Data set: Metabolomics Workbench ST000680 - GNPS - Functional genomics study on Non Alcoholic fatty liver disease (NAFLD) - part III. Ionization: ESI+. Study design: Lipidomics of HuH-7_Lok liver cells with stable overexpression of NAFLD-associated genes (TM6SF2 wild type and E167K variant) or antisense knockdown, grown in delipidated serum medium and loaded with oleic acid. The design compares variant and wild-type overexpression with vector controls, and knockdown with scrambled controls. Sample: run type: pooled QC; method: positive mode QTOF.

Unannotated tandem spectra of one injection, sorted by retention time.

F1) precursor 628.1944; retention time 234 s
peak	MZ	Intensity
1	371.1012	100
2	355.0696	86
3	628.1951	72
4	445.1184	32
5	223.0630	25
6	281.0500	20
7	266.9990	18
8	429.0870	18
9	341.0175	17
10	593.1574	9
11	297.0813	7
12	207.0318	7
13	611.1656	6
14	241.0737	3
15	389.1122	3
16	73.0480	2
17	149.0442	1
18	147.0646	1

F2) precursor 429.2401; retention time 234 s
peak	MZ	Intensity
1	429.2390	100
2	411.3638	11
3	393.3513	5
4	59.0641	2
5	341.0073	2
6	341.0283	2
7	289.2566	1
8	393.3243	1
9	317.0994	1
10	383.3444	1
11	324.9288	1
12	317.0766	1
13	165.0875	1
14	410.0630	1
15	147.0662	1
16	133.0996	1
17	291.2758	1
18	147.1227	1

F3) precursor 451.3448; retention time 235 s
peak	MZ	Intensity
1	451.3482	100
2	59.0626	21
3	434.3298	5
4	392.3077	4
5	150.0249	3
6	433.3077	2
7	392.2795	2
8	60.0842	2
9	60.0671	1
10	284.9411	1
11	102.1257	1
12	151.1507	1
13	60.0732	1

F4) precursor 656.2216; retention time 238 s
peak	MZ	Intensity
1	639.3131	100
2	656.2306	81
3	583.2606	42
4	639.3523	16
5	638.3165	16
6	591.3681	12
7	266.1709	12
8	639.4231	12
9	639.4513	10
10	309.0503	9
11	413.2713	7
12	378.2573	6
13	639.5373	5
14	583.2275	5
15	265.1650	3
16	621.4279	3
17	223.0613	2
18	219.1785	2

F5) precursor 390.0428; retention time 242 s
peak	MZ	Intensity
1	149.0230	100
2	279.1601	79
3	130.0553	31
4	373.3306	22
5	261.1391	19
6	261.1916	19
7	167.0337	17
8	95.0802	15
9	355.2830	14
10	111.0425	12
11	373.2344	7
12	373.3026	7
13	57.0713	3

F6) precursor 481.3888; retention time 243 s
peak	MZ	Intensity
1	88.1122	100
2	413.2752	88
3	89.1171	70
4	481.3837	60
5	446.3856	13
6	90.0964	11
7	391.2888	9
8	149.0214	7
9	393.3058	6
10	90.9895	6
11	90.1229	5
12	150.0291	4
13	89.0771	3

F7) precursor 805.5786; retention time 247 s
peak	MZ	Intensity
1	414.2695	100
2	413.2657	62
3	415.2722	60
4	302.1433	2
5	301.1416	2

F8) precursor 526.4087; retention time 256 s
peak	MZ	Intensity
1	526.4111	100
2	177.0897	72
3	327.1770	22
4	133.0670	7
5	485.2122	2
6	509.3864	2
7	283.2758	2
8	491.3612	2
9	413.2634	2
10	199.1785	1
11	283.2612	1
12	341.2151	1
13	482.2585	1
14	414.2467	1
15	413.2476	1
16	341.2972	1

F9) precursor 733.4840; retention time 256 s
peak	MZ	Intensity
1	492.2110	100
2	604.3410	91
3	548.2808	48
4	184.0731	30
5	660.4017	25
6	716.4793	19
7	219.1830	9
8	219.1712	9
9	574.4733	8
10	715.5155	8
11	574.5042	8
12	548.3713	6
13	386.1801	6
14	185.0779	5
15	163.1181	5
16	621.3390	4
17	592.4946	4
18	343.1785	3

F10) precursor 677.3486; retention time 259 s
peak	MZ	Intensity
1	677.3475	100
2	59.0606	7
3	617.2809	6
4	617.2243	4
5	579.5261	2
6	398.3959	2
7	317.1186	1
8	659.4374	1
9	287.1737	1
10	615.2318	1
11	262.9821	1
12	149.0662	1
13	301.1349	1
14	287.1516	1
15	184.0718	1
16	647.3639	1

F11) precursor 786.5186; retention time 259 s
peak	MZ	Intensity
1	786.5280	100
2	184.0732	30
3	768.5341	14
4	727.4288	5
5	387.2815	3
6	568.3525	3
7	601.5157	2
8	784.0748	2
9	769.4673	2
10	386.2817	2
11	350.1541	2
12	332.1711	1

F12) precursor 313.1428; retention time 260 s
peak	MZ	Intensity
1	149.0232	100
2	91.0550	66
3	313.1437	62
4	205.0837	27
5	65.0442	5
6	255.1751	5
7	239.0678	4
8	183.1039	3
9	296.2469	2
10	239.0526	2
11	59.0641	2
12	132.0955	2
13	88.1106	2
